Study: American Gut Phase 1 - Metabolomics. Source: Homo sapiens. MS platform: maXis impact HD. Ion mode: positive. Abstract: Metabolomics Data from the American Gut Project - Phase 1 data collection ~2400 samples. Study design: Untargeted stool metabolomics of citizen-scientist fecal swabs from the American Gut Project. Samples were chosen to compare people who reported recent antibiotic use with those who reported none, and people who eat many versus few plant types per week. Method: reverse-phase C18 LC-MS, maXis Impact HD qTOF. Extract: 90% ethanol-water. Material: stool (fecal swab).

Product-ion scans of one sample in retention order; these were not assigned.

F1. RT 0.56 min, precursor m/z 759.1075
#Product m/z	intensity
121.0384	67
121.0637	289
138.0910	399
236.9352	39
265.0829	45
270.9830	52
290.9227	42
311.9514	62
475.9874	39
477.9848	67
558.0201	59
563.0717	45
622.0273	1000
623.0137	101
623.0425	131
624.0443	90
629.6101	56
677.9600	53

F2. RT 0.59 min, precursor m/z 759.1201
#Product m/z	intensity
121.0649	353
138.0910	307
140.0619	48
140.0902	48
207.9871	54
243.9432	51
368.9746	51
380.0866	56
393.9734	76
473.2329	49
475.9883	64
477.9878	64
536.0921	84
540.0051	147
622.0312	1000
623.0208	152
624.0176	92
663.2414	49

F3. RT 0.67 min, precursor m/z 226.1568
#Product m/z	intensity
80.0576	23
84.9604	24
96.9609	24
97.9706	23
123.1183	26
125.0677	61
151.1469	29
154.0723	52
157.0274	25
166.0967	24
175.0001	33
176.9892	37
181.1272	48
183.0167	23
207.1361	31
209.1284	846
210.1349	107
226.1546	1000

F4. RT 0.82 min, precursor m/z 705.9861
#Product m/z	intensity
88.1059	74
372.0227	62
423.1048	109
450.0588	65
469.1220	71
502.5210	97
548.9486	129
582.0246	79
592.8539	68
601.9254	85
602.0154	147
623.0114	91
626.5448	71
644.0068	1000
645.0085	253
685.9561	68
686.0026	65
705.9766	477

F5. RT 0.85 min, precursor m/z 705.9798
#Product m/z	intensity
186.9657	65
245.9286	93
299.0156	74
321.8178	59
397.0207	74
436.0455	62
477.0441	77
492.7930	115
582.0001	59
602.0294	105
643.9109	59
643.9406	68
644.0098	1000
645.0104	77
663.9448	81
685.9877	108
690.1907	84
705.9888	777

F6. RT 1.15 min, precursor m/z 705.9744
#Product m/z	intensity
167.0270	98
212.9859	114
368.9576	83
421.2414	95
436.3328	73
537.9304	86
582.0081	70
593.3192	79
594.6003	105
602.0292	403
621.5994	70
622.0320	70
643.9399	89
644.0109	1000
645.0264	117
646.0195	114
685.9688	136
705.9830	378

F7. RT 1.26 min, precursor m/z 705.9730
#Product m/z	intensity
250.9144	68
288.9330	74
292.9250	68
326.9878	68
336.9491	74
354.9546	105
451.2415	77
498.0056	115
517.0178	77
579.9385	74
602.0218	207
615.6868	65
643.9436	81
644.0106	1000
645.0043	81
646.0504	74
685.9838	68
705.9819	551

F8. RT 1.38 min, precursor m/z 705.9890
#Product m/z	intensity
83.0242	65
208.9196	70
247.9322	88
376.9570	62
391.9787	65
420.9149	73
438.8129	75
456.9978	70
535.9594	62
580.2020	83
582.0180	109
598.0619	65
602.0305	86
603.0543	62
641.9374	81
644.0067	1000
645.0037	265
705.9875	488

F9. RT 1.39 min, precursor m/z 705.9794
#Product m/z	intensity
266.9877	72
305.9727	78
336.9326	75
351.9575	67
390.9244	78
393.9684	72
521.1146	96
541.7498	70
562.0085	101
577.9680	70
592.5228	99
602.0284	385
610.4642	70
644.0064	1000
645.0134	156
646.0431	90
704.0651	75
705.9694	458

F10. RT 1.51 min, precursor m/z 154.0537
#Product m/z	intensity
124.9957	1000
134.9902	491

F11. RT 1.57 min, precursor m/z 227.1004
#Product m/z	intensity
84.0510	102
123.0787	95
138.9374	52
141.9586	69
145.0426	66
150.9981	59
153.1032	92
163.9361	66
181.0943	82
184.9192	75
203.0522	62
207.9892	59
209.0931	1000
210.0989	72
221.0304	82
225.0393	66

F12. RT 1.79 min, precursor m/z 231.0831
#Product m/z	intensity
85.0272	119
124.9847	51
125.0079	134
126.0908	31
130.0500	31
132.0966	51
139.0218	35
147.1189	51
165.9612	36
167.0184	53
173.0796	107
185.0247	1000
186.0298	134
187.0229	40
215.9979	49
220.0326	46
228.9008	46
231.0851	749
